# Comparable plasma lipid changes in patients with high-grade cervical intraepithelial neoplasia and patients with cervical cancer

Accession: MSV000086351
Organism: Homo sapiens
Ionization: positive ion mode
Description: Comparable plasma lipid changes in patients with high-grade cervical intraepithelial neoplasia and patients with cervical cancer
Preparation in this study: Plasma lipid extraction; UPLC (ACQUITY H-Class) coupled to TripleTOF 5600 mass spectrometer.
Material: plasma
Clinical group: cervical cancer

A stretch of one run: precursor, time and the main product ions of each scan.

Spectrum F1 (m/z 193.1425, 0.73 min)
57.037 Th / 5
59.050 Th / 17
59.055 Th / 22
59.061 Th / 11
81.035 Th / 5
83.033 Th / 5
117.089 Th / 22
117.094 Th / 22
175.131 Th / 22
193.140 Th / 100

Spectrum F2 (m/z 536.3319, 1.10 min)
281.047 Th / 100
281.056 Th / 74
503.093 Th / 62
518.317 Th / 74
519.131 Th / 62
519.137 Th / 62
519.153 Th / 50
536.336 Th / 87

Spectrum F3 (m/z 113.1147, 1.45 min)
55.023 Th / 6
56.055 Th / 6
69.035 Th / 6
69.051 Th / 6
70.039 Th / 6
83.061 Th / 6
84.083 Th / 6
84.995 Th / 6
113.112 Th / 100

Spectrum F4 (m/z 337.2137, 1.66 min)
58.895 Th / 4
59.064 Th / 64
192.987 Th / 4
198.078 Th / 4
214.943 Th / 4
320.276 Th / 4
337.213 Th / 100
337.218 Th / 77

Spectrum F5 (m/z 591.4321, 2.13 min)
532.242 Th / 76
568.331 Th / 76
568.341 Th / 76
568.355 Th / 76
591.428 Th / 100

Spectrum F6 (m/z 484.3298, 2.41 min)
104.113 Th / 5
184.080 Th / 5
186.077 Th / 5
186.088 Th / 5
251.182 Th / 5
269.190 Th / 5
317.919 Th / 5
364.818 Th / 5
377.123 Th / 5
380.798 Th / 5
402.108 Th / 5
415.016 Th / 5
422.993 Th / 5
424.171 Th / 5
425.085 Th / 5
449.963 Th / 5
466.290 Th / 5
484.328 Th / 100

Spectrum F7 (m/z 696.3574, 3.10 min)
309.272 Th / 8
634.236 Th / 8
634.275 Th / 8
636.116 Th / 8
636.337 Th / 8
637.289 Th / 8
644.356 Th / 8
651.210 Th / 8
696.362 Th / 100

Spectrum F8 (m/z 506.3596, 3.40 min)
59.060 Th / 5
97.079 Th / 5
164.110 Th / 5
215.121 Th / 5
233.843 Th / 5
280.817 Th / 5
283.035 Th / 5
283.161 Th / 5
324.889 Th / 5
334.323 Th / 5
384.877 Th / 5
401.982 Th / 11
402.220 Th / 5
506.361 Th / 100

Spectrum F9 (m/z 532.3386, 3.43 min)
133.149 Th / 4
215.926 Th / 4
444.965 Th / 4
449.261 Th / 4
470.107 Th / 4
473.249 Th / 4
473.264 Th / 7
510.366 Th / 11
532.334 Th / 89
532.341 Th / 100

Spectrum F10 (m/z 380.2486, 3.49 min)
102.122 Th / 11
102.131 Th / 24
102.138 Th / 11
195.128 Th / 11
321.191 Th / 11
321.207 Th / 82
321.214 Th / 59
321.219 Th / 41
363.312 Th / 18
380.245 Th / 100
380.253 Th / 100

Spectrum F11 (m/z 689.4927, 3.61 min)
177.104 Th / 5
680.985 Th / 11
689.488 Th / 100
689.503 Th / 61

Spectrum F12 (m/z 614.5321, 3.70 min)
245.227 Th / 20
281.244 Th / 20
281.253 Th / 30
299.261 Th / 30
317.249 Th / 20
317.261 Th / 100
317.266 Th / 60
317.271 Th / 50
597.493 Th / 30
614.529 Th / 40
614.536 Th / 50
